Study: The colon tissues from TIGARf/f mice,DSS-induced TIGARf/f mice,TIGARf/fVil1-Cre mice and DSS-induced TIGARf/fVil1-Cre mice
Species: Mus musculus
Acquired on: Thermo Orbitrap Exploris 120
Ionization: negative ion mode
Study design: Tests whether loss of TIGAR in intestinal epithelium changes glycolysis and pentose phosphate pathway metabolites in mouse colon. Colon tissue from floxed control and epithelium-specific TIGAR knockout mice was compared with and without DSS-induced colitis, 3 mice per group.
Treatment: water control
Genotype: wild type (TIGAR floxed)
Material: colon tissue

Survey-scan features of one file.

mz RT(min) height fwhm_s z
85.0043 0.27 1.2e6 3 -
85.0043 0.42 1.7e6 14 1
85.0043 0.57 1.1e6 14 -
225.9829 0.70 1.0e6 1 -
185.9945 0.71 2.3e6 1 1
180.0315 0.71 8.5e6 1 1
208.0265 0.72 1.1e7 2 1
191.0016 0.73 1.5e6 2 2
148.9993 0.74 1.1e6 1 1
353.2116 0.75 1.4e6 2 1
223.0374 0.77 3.2e6 1 1
489.2773 0.78 1.1e6 2 1
208.0265 0.80 4.0e6 1 1
88.9703 0.80 1.0e6 2 -
349.0017 0.84 9.2e6 2 1
421.2261 0.85 2.6e6 2 1
661.4390 0.85 1.1e6 1 1
321.2105 0.86 3.0e6 2 1
85.0043 0.86 1.2e6 6 -
375.1815 0.86 1.3e6 1 1
293.1792 0.87 3.6e7 2 1
337.2055 0.87 5.7e6 2 1
135.9710 0.87 3.3e6 1 -
187.0070 0.87 1.2e6 2 1
172.9914 0.87 5.3e6 1 1
473.2822 0.88 9.9e7 1 1
555.2857 0.88 2.8e6 1 1
347.1503 0.88 2.0e6 2 1
265.1479 0.88 1.1e8 2 1
309.1741 0.88 1.5e7 1 1
629.3100 0.88 1.3e6 2 1
350.1249 0.88 1.2e6 1 -
465.3040 0.89 2.0e8 2 1
547.3071 0.89 7.3e6 2 1
250.1449 0.89 5.3e6 2 1
202.0788 0.89 5.0e6 2 -
655.4215 0.89 1.7e6 3 1
550.2820 0.89 1.6e6 2 1
931.6149 0.89 1.3e6 1 1
203.0871 0.89 1.2e6 2 -
463.2884 0.89 2.2e7 2 1
333.0075 0.89 4.9e6 2 1
381.2310 0.89 3.3e6 2 1
773.5873 0.90 2.9e6 1 1
85.0043 0.90 1.5e6 10 -
564.3441 0.90 6.7e6 1 1
91.0221 0.90 1.1e6 2 -
491.3410 0.91 5.2e6 2 1
695.3118 0.91 2.5e6 1 1
353.1997 0.91 9.6e6 2 1
423.3264 0.91 3.8e6 1 1
407.2951 0.91 1.5e6 1 1
183.0047 0.91 1.4e6 2 -
531.1410 0.91 1.0e6 1 -
585.3287 0.92 4.0e7 1 1
301.1661 0.92 3.4e6 2 1
545.2945 0.92 1.4e6 3 1
517.2661 0.92 1.2e7 1 1
223.0283 0.92 3.5e6 3 -
645.2949 0.92 3.1e6 2 1
648.3247 0.92 3.0e6 1 1
515.3530 0.92 2.4e6 2 1
621.3054 0.92 2.1e6 1 1
241.0879 0.92 1.7e6 1 -
239.0596 0.92 1.6e6 3 -
667.3316 0.92 1.4e6 2 1
459.2780 0.92 1.2e6 1 1
577.2333 0.92 1.0e6 2 -
479.2832 0.93 4.6e6 2 1
425.2575 0.93 2.0e6 2 1
339.2323 0.93 4.0e8 2 1
421.2359 0.93 3.5e6 1 1
163.1136 0.93 3.5e6 2 -
291.1964 0.93 2.1e6 2 1
118.9926 0.93 1.4e6 2 -
607.2541 0.93 1.3e6 2 -
163.1088 0.93 1.1e6 1 -
443.2470 0.94 3.9e8 2 1
485.2823 0.94 2.9e7 2 1
479.2238 0.94 1.9e7 2 1
525.2504 0.94 1.6e7 2 1
333.2288 0.94 1.6e7 2 1
887.5018 0.94 1.2e7 1 1
503.2138 0.94 1.1e7 2 1
359.1525 0.94 9.1e6 2 1
427.2148 0.94 6.8e6 2 1
506.2428 0.94 4.8e6 2 1
541.2237 0.94 2.3e6 2 1
545.2613 0.94 1.9e6 2 1
355.2273 0.94 1.7e6 3 1
447.2443 0.94 1.5e6 2 -
777.4832 0.94 1.3e6 1 -
325.2177 0.94 1.2e6 2 -
165.0408 0.94 1.2e6 2 -
403.2156 0.94 8.3e6 2 1
202.0788 0.94 6.6e6 2 -
563.2351 0.94 5.0e6 2 1
203.0871 0.94 1.5e6 2 -
819.4393 0.94 1.3e6 1 -
168.0315 0.94 1.1e6 1 -
820.4409 0.94 1.1e6 1 -
233.1547 0.94 1.4e7 1 1
247.1703 0.94 1.1e7 2 1
397.2260 0.94 5.8e6 2 1
375.1843 0.95 6.0e7 1 1
205.1597 0.95 3.6e7 1 1
291.0908 0.95 1.9e6 2 -
435.1510 0.95 1.6e6 2 1
411.1613 0.95 1.5e6 1 -
457.1875 0.95 1.2e6 1 -
786.5076 0.95 8.9e6 2 1
790.5385 0.95 3.1e6 2 1
317.1973 0.95 2.7e6 1 1
91.0221 0.95 2.7e6 1 -
501.2346 0.95 2.4e6 1 1
726.3015 0.95 2.2e6 2 1
564.3440 0.95 2.0e6 2 1
582.2411 0.95 1.8e6 1 1
313.0785 0.95 1.6e6 1 -
297.0471 0.95 1.2e6 1 -
762.5076 0.96 7.4e6 2 1
307.1223 0.96 1.5e6 1 -
469.2836 0.96 1.1e6 1 -
764.5223 0.96 4.9e6 2 1
211.1339 0.96 2.6e6 2 1
339.1993 0.97 5.3e7 3 1
421.2027 0.97 1.8e6 4 1
289.1661 0.97 1.4e6 1 -
221.1547 0.97 1.2e6 3 -
580.3394 0.97 9.9e5 1 -
740.5233 0.97 1.1e7 2 1
738.5076 0.97 4.2e6 2 1
481.2989 0.97 1.7e6 3 1
301.1660 0.98 5.2e8 2 1
361.1865 0.98 8.4e7 2 1
603.3393 0.98 4.1e7 1 1
374.2443 0.98 1.5e7 2 1
344.1712 0.98 1.4e7 2 1
223.0283 0.98 6.1e6 2 -
585.3286 0.98 3.4e6 1 1
239.0597 0.98 3.4e6 2 -
441.2521 0.98 2.9e6 1 1
434.2657 0.98 2.7e6 2 1
347.1706 0.98 2.0e6 2 1
403.1792 0.98 1.5e6 2 1
437.2400 0.98 1.3e6 2 -
75.2921 0.98 1.1e6 2 -
337.1427 0.98 8.3e6 2 1
712.4922 0.98 1.6e6 2 1
410.1615 0.98 1.1e6 3 -
483.3149 0.98 1.1e6 2 1
325.1843 0.99 8.0e7 2 1
543.2961 0.99 7.0e6 2 1
202.0788 0.99 5.7e6 2 1
249.1495 0.99 4.0e6 2 1
203.0870 0.99 1.5e6 2 -
188.0023 0.99 1.0e6 2 -
261.1348 0.99 6.5e6 1 1
158.9118 0.99 4.2e6 3 -
160.9114 0.99 4.2e6 3 -
407.1869 0.99 3.7e6 2 1
126.9050 1.00 5.7e6 2 -
417.3217 1.00 3.7e6 1 1
437.2905 1.00 3.5e6 2 1
439.3059 1.00 2.6e6 2 1
417.2097 1.00 2.0e6 2 1
415.3063 1.00 1.3e6 1 1
311.1686 1.00 6.7e7 3 1
277.1445 1.00 1.7e6 2 1
155.0269 1.00 1.6e6 1 -
209.1546 1.00 1.0e6 5 -
209.0675 1.00 1.0e6 1 -
396.1457 1.00 9.9e5 3 -
233.1034 1.01 3.0e7 1 1
389.2903 1.01 5.4e6 2 1
393.1711 1.01 3.1e6 3 1
234.1029 1.01 1.9e6 1 1
293.1246 1.01 1.3e6 1 -
377.1637 1.01 2.4e6 2 1
272.0929 1.01 1.8e6 2 1
485.2788 1.02 1.3e6 2 1
503.2140 1.02 3.3e6 1 1
584.2204 1.02 2.7e6 2 1
297.1530 1.03 2.0e7 3 1
349.0018 1.03 3.7e6 2 1
379.1555 1.03 1.0e6 3 1
315.1454 1.03 1.6e6 1 1
653.3014 1.04 3.2e6 1 1
158.0611 1.04 2.1e6 1 1
85.0043 1.04 1.1e6 4 -
165.0409 1.04 3.2e6 2 1
149.0096 1.04 1.0e6 2 -
473.2178 1.05 2.8e7 1 1
456.2025 1.05 1.7e6 1 1
151.0401 1.05 1.3e6 2 1
212.0023 1.06 1.2e6 2 1
445.1861 1.07 8.9e6 2 1
135.0452 1.07 2.7e6 3 1
258.9918 1.07 1.8e7 3 1
215.0020 1.07 6.6e6 3 1
138.0197 1.08 2.1e6 2 1
303.2330 1.08 1.3e6 2 -
171.1390 1.09 4.2e6 3 1
505.1349 1.09 1.3e6 2 1
239.1289 1.09 1.4e7 1 1
195.1390 1.09 1.1e7 2 1
357.2793 1.09 2.2e6 2 1
359.2951 1.09 1.8e6 2 1
321.1320 1.09 1.4e6 2 1
223.0284 1.09 1.2e6 2 -
337.3113 1.10 3.1e6 1 1
487.1972 1.10 1.2e6 2 1
403.2120 1.10 1.1e6 1 1
121.0295 1.10 2.2e6 2 1
355.2636 1.10 1.6e6 2 1
335.2958 1.10 1.4e6 2 1
331.2643 1.11 3.2e7 1 1
413.2669 1.11 4.4e6 1 1
333.2802 1.11 2.7e6 2 1
311.2957 1.11 3.9e6 1 1
391.2825 1.11 1.3e6 1 1
309.2799 1.11 1.0e7 1 1
116.9286 1.11 5.4e6 7 -
411.2514 1.11 1.3e6 1 1
389.2674 1.11 1.3e6 1 1
305.2486 1.12 7.8e7 1 1
307.2643 1.12 1.2e7 2 1
329.2487 1.12 1.2e7 3 1
387.2513 1.12 6.1e6 1 1
295.2641 1.12 1.5e6 2 -
297.2800 1.12 1.4e6 1 1
390.2261 1.12 1.3e6 1 -
631.4698 1.12 2.1e6 1 1
385.2354 1.13 1.2e7 2 1
609.4863 1.13 7.8e6 1 1
116.9285 1.13 5.5e6 1 -
363.2511 1.13 4.9e6 2 1
629.4549 1.13 4.2e6 1 1
388.2100 1.13 3.8e6 2 1
607.4710 1.13 3.0e6 1 1
395.2436 1.13 2.4e6 1 1
368.2413 1.13 1.9e6 2 1
401.2095 1.13 1.3e6 2 -
368.2204 1.13 1.1e6 2 1
283.2642 1.13 4.1e8 2 1
303.2330 1.13 2.7e8 1 1
281.2486 1.13 1.1e8 2 1
365.2668 1.13 1.9e7 2 1
589.5177 1.13 5.8e6 1 1
587.5020 1.13 3.3e6 1 1
567.5359 1.13 2.5e6 1 1
379.2515 1.13 2.4e6 2 1
381.2410 1.13 2.2e6 2 1
259.2431 1.13 2.1e6 1 1
691.4885 1.13 1.1e6 1 1
202.0788 1.14 6.3e6 4 1
299.2016 1.14 4.7e6 2 1
348.2514 1.14 1.9e6 2 1
585.4861 1.14 1.5e6 1 1
183.1027 1.14 1.5e6 2 -
565.5199 1.14 1.0e6 1 -
279.2330 1.14 5.8e7 1 1
361.2355 1.14 3.0e6 1 -
267.2329 1.14 1.9e6 1 -
633.4861 1.14 1.2e6 1 1
327.2330 1.15 6.9e7 1 1
269.2485 1.15 6.3e6 1 1
301.2173 1.15 5.2e6 2 1
203.0020 1.15 3.5e6 2 -
561.4864 1.15 2.5e6 1 -
581.4547 1.15 1.4e6 1 -
412.2100 1.15 1.3e6 1 -
409.2355 1.15 4.2e6 2 1
277.2172 1.15 3.7e6 2 1
605.4550 1.15 3.2e6 1 1
225.1496 1.15 2.7e6 2 -
207.1390 1.15 1.6e6 2 -
85.0043 1.15 1.4e6 6 -
255.2329 1.16 8.2e8 2 1
533.4549 1.16 1.6e7 2 1
116.9286 1.16 5.8e6 2 -
511.4729 1.16 4.5e6 1 1
353.2092 1.16 4.3e6 2 1
351.2203 1.16 3.2e6 2 1
320.2206 1.16 3.0e6 2 1
549.4292 1.16 1.9e6 2 1
209.9490 1.16 1.6e6 20 -
277.1810 1.16 1.0e6 1 -
337.2360 1.17 4.0e7 2 1
253.2174 1.17 1.4e7 2 1
615.4579 1.17 3.7e6 2 1
340.2106 1.17 3.2e6 2 1
341.2690 1.17 2.7e6 2 1
811.6772 1.17 1.6e6 2 1
203.0870 1.17 1.5e6 4 -
261.0798 1.17 1.4e6 2 -
419.2387 1.17 2.5e6 3 1
241.2173 1.18 9.6e6 1 1
200.0830 1.18 1.8e6 1 -
192.9812 1.18 1.3e6 2 -
323.2202 1.18 1.3e6 2 -
269.0456 1.19 6.4e6 2 1
235.0827 1.19 3.2e6 2 1
361.1323 1.19 1.6e6 2 1
227.2017 1.20 3.8e7 2 1
309.2048 1.20 6.9e6 1 1
391.2073 1.20 1.2e6 1 1
225.1860 1.20 1.8e6 2 1
653.3013 1.21 3.1e6 2 1
297.2436 1.21 1.7e6 5 1
333.0075 1.21 1.2e6 2 1
213.1860 1.22 2.7e6 2 1
298.0358 1.22 1.3e6 2 1
223.1704 1.22 1.6e6 1 1
85.0043 1.23 1.3e6 4 -
233.0126 1.24 4.7e6 2 1
199.1704 1.24 1.4e7 2 1
281.1735 1.24 3.3e6 2 1
82.9541 1.25 1.5e6 2 -
323.2228 1.26 5.2e6 2 1
269.2122 1.27 2.4e6 2 1
185.1547 1.27 3.9e6 2 1
279.1965 1.27 2.1e6 2 1
277.1809 1.28 2.0e7 2 1
359.1834 1.28 2.3e6 2 1
381.1654 1.28 1.0e6 2 1
143.1078 1.29 1.6e6 2 1
253.0506 1.31 8.6e6 2 1
171.1390 1.31 5.7e6 2 1
253.1424 1.31 1.6e6 2 1
299.2592 1.31 1.5e6 3 1
219.0775 1.31 1.2e6 2 1
85.0043 1.32 1.1e6 1 -
319.2279 1.33 2.6e6 1 1
295.2279 1.33 1.5e6 2 1
865.5020 1.34 3.1e7 3 1
947.5050 1.34 1.9e6 3 1
96.1678 1.34 1.5e6 2 -
869.5312 1.34 5.1e6 3 1
269.2122 1.34 2.8e6 3 1
157.1234 1.35 1.5e7 1 1
239.1273 1.35 3.0e6 2 1
85.0043 1.35 1.6e6 2 -
410.2366 1.35 1.3e6 1 1
843.5170 1.36 1.4e7 2 1
841.5019 1.36 9.0e6 3 1
845.5311 1.36 6.5e6 2 1
685.3622 1.36 1.9e6 1 1
207.0121 1.36 1.9e6 1 -
819.5171 1.36 2.0e7 2 1
817.5022 1.36 1.9e7 2 1
390.2679 1.36 2.4e6 1 1
195.1390 1.36 2.2e6 1 1
249.1525 1.36 1.8e6 2 1
388.2522 1.36 1.5e6 1 1
815.4863 1.36 1.5e6 2 1
901.5202 1.36 1.0e6 2 1
793.5014 1.37 9.0e6 2 1
795.5168 1.37 7.4e6 2 1
791.4846 1.37 3.2e6 1 1
271.2278 1.37 2.7e6 2 1
202.0788 1.37 1.6e6 5 -
797.5316 1.37 3.3e6 2 1
218.0458 1.37 2.8e6 2 1
362.2364 1.37 2.1e6 1 1
789.5076 1.37 1.9e6 4 -
765.5073 1.37 1.6e6 4 -
297.2435 1.37 1.5e6 5 1
281.2121 1.37 1.2e6 1 -
769.5016 1.37 5.7e6 2 1
771.5171 1.37 4.9e6 2 1
143.1078 1.37 2.8e6 1 -
255.1238 1.37 1.3e6 1 -
767.4854 1.37 9.9e5 2 1
137.0244 1.38 7.0e6 1 1
279.1965 1.38 3.4e6 1 1
212.0200 1.38 1.6e6 2 1
627.4993 1.38 1.3e6 1 1
433.3448 1.39 3.9e7 1 1
371.1528 1.39 3.3e6 1 1
515.3481 1.39 2.2e6 1 1
743.5230 1.39 2.0e6 4 -
776.5230 1.39 1.4e6 1 1
269.1312 1.39 9.2e6 1 1
171.0121 1.39 5.8e6 1 1
309.1708 1.39 2.3e6 1 1
445.1865 1.39 2.1e6 1 1
299.2592 1.39 1.6e6 2 1
750.5074 1.39 1.5e6 1 1
551.3717 1.39 1.5e6 1 -
149.0608 1.39 1.1e6 1 -
794.5392 1.39 1.0e6 1 -
177.0404 1.40 3.6e6 1 1
293.1759 1.40 5.9e7 1 1
236.1054 1.40 1.4e7 1 1
221.1547 1.40 7.7e6 1 1
375.1784 1.40 6.3e6 2 1
216.0778 1.40 4.7e6 1 1
807.5178 1.40 2.7e6 2 1
736.5193 1.40 2.6e6 1 1
